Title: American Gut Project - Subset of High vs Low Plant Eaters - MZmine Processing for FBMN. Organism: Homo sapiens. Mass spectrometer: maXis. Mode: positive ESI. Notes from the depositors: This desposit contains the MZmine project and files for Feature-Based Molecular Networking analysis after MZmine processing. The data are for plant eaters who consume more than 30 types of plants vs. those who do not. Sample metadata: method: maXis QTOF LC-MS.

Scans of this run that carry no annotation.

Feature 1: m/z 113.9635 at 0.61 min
70-100%: 90.9484	113.9630. 10-30%: 98.0053. 0-10%: 91.9427.

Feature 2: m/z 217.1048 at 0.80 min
70-100%: 217.1030. 10-30%: 133.9293	166.9263	174.9748. 0-10%: 190.9528	173.9967	111.0410	170.9178	131.9490.

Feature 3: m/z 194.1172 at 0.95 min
70-100%: 194.1188. 10-30%: 155.9712	157.9738	164.9906	169.9249	107.0450	187.9385	95.0901	151.9353	173.1263. 0-10%: 135.0394.

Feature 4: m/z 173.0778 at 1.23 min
70-100%: 173.0787. 10-30%: 131.9288	149.9408	132.0090	167.9592	99.0002	148.9743	130.9619	109.0977	150.0110. 0-10%: 140.0274	90.9024	108.9125	157.0658	107.9350.

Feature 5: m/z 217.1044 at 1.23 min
70-100%: 217.1022. 10-30%: 168.9258	194.0481	198.0258. 0-10%: 174.9500	210.9550	198.1763	206.9873	128.9225.

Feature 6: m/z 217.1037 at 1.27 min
70-100%: 217.1055. 10-30%: 92.9008. 0-10%: 176.9834	88.9499	194.9477	169.9487	95.0817	114.9720	210.9688	113.9606.

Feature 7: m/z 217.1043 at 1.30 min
70-100%: 217.1058. 10-30%: 151.9396	129.9805	188.9506. 0-10%: 171.9928	205.9321	133.9342	194.9425	192.9560	147.9785.

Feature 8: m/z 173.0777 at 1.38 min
70-100%: 150.0168. 30-70%: 131.9315	173.0763	148.9766. 10-30%: 88.0129	128.0619	149.9599	153.9610	149.9338	147.0041	90.9045. 0-10%: 162.9030.

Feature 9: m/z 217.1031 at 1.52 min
70-100%: 217.1046. 10-30%: 191.1500	215.2195. 0-10%: 191.9516	201.8726	140.9712	197.1616	194.1073	137.1295	178.1349.

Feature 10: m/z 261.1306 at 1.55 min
70-100%: 261.1299. 10-30%: 260.1265. 0-10%: 261.0691	259.7893.

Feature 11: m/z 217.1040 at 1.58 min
70-100%: 217.1033. 10-30%: 174.9524	192.9997	145.9710	215.0896	157.9701	198.9347	140.9247. 0-10%: 92.8971.

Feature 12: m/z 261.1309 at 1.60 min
70-100%: 186.9164	188.9374	201.1048. 30-70%: 196.9204	226.8929	206.8277	152.9019	252.8881	254.9587	258.0770. 10-30%: 259.1141.
